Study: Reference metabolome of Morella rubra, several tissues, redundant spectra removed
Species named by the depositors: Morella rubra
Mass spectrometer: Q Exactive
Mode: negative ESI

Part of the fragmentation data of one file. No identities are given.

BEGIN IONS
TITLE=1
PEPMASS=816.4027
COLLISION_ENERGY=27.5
61.9870 100
END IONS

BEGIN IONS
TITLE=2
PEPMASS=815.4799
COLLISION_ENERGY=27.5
59.0124 4
163.1120 4
209.1177 100
210.1212 6
227.1283 13
253.0927 8
277.2171 80
278.2202 8
END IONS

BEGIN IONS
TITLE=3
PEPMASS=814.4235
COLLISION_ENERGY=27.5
61.9870 100
END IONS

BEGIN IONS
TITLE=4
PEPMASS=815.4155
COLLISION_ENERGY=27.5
167.0705 9
171.0442 5
209.0811 9
253.1229 6
297.1129 56
298.1160 6
299.2012 5
387.2549 5
473.3060 6
517.2953 100
518.2985 18
END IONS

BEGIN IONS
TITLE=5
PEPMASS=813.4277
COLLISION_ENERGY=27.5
59.0125 9
61.9870 100
71.0123 6
75.0073 11
83.0490 5
97.0646 5
125.0231 10
165.1276 7
169.0133 10
181.1222 5
209.1177 90
210.1216 6
227.1282 18
245.1906 6
253.0925 11
289.1812 18
307.1912 31
445.2045 6
END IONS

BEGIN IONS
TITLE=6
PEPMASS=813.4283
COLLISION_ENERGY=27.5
60.9918 19
88.9868 100
89.0232 16
END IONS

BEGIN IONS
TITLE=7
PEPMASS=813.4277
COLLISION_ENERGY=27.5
59.0124 5
61.9869 8
71.0125 5
83.0489 5
125.0230 6
163.1118 9
169.0135 5
207.1016 5
209.1176 100
210.1205 7
211.1331 6
227.1283 13
245.1898 7
253.0920 13
289.1809 34
307.1912 28
END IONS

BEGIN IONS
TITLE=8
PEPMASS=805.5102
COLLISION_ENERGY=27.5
195.1384 8
223.1330 6
249.1105 6
253.0925 17
275.2014 5
293.2121 100
294.2154 8
END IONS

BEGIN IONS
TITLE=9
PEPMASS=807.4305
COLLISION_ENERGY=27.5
59.0122 9
61.9870 100
71.0124 8
80.9638 15
125.0232 21
167.0340 8
169.0130 21
185.2127 7
209.1174 33
211.1332 15
227.1286 10
235.0851 7
293.2115 27
294.2127 8
445.2548 7
499.2682 7
770.4774 9
782.2598 8
END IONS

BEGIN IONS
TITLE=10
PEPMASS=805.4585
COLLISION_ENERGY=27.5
59.0124 15
61.9870 13
71.0124 17
89.0231 10
96.9588 34
171.1014 18
197.1174 26
201.1130 8
209.1176 100
211.1332 25
212.1365 10
227.1282 29
235.0817 11
253.0923 22
309.2050 8
327.2175 46
341.2318 11
397.1333 12
END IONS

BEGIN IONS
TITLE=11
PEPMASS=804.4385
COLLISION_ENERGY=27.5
61.9870 100
END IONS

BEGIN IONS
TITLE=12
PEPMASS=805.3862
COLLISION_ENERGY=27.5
59.0125 15
71.0125 14
83.0489 7
87.0074 5
89.0231 13
96.9588 13
101.0232 11
113.0231 6
125.0232 7
163.1118 5
169.1225 6
197.1175 74
209.1175 100
210.1211 6
227.1281 15
379.1247 5
397.1345 34
415.1444 8
END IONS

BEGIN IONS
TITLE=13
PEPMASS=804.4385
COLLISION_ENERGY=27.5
61.9870 100
END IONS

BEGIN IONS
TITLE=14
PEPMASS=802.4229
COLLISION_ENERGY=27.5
61.9870 100
END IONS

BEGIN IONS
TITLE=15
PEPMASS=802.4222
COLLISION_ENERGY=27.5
61.9870 100
END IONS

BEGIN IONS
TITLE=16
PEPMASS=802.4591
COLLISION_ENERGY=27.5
61.9870 100
END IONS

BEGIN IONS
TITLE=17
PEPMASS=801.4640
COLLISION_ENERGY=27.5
59.0124 5
61.9870 100
112.9869 5
201.1127 4
209.1177 12
277.2176 10
END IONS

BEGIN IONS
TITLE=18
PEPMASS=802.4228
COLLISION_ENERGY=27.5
61.9870 100
END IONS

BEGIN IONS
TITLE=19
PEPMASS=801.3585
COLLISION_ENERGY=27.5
61.9870 24
71.0126 11
78.9846 8
79.9560 18
80.9639 100
94.9796 22
96.9588 6
106.9796 5
125.0234 12
134.9748 8
148.9905 9
152.9855 8
164.9855 16
169.0133 8
209.1176 15
225.0069 30
541.1966 6
801.3577 98
END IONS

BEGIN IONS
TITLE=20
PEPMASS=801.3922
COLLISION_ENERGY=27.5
59.0125 47
61.9870 32
71.0125 44
89.0232 30
101.0232 23
113.0233 16
171.1019 33
209.1177 29
211.1334 33
233.1543 50
249.1494 20
385.2384 20
397.1345 29
403.2487 35
421.2592 17
783.3810 100
784.3852 20
801.3912 70
END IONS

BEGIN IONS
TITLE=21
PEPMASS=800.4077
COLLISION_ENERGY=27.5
61.9870 100
END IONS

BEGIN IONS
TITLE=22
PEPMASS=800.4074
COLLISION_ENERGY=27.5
61.9870 100
END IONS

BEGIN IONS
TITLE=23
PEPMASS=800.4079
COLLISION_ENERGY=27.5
61.9870 100
END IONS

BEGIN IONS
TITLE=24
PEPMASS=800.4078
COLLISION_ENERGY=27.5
61.9870 100
END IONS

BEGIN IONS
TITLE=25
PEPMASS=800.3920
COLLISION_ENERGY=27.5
61.9870 100
END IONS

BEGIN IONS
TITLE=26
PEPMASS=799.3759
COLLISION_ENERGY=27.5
59.0125 31
61.9870 22
71.0125 28
85.0282 7
88.9866 7
89.0232 18
101.0232 16
113.0233 7
125.0235 8
125.0960 14
187.1483 6
209.1178 12
231.1388 17
383.2228 11
401.2328 21
781.3643 100
782.3676 23
799.3758 25
END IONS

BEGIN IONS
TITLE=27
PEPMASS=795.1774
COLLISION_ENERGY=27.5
125.0233 58
169.0134 100
305.0667 5
457.0772 11
END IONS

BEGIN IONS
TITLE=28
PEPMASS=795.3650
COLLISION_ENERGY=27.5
60.9918 17
88.9868 100
89.0232 7
209.1176 4
795.3641 7
END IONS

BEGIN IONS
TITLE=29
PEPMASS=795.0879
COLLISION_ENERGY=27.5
99.9246 13
116.9274 100
117.9275 5
300.0272 8
677.1507 5
END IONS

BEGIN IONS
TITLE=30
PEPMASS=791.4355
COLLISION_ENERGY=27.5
61.9870 79
80.9635 19
118.1357 13
196.1557 13
209.1179 100
277.2171 80
603.6655 17
733.1127 14
END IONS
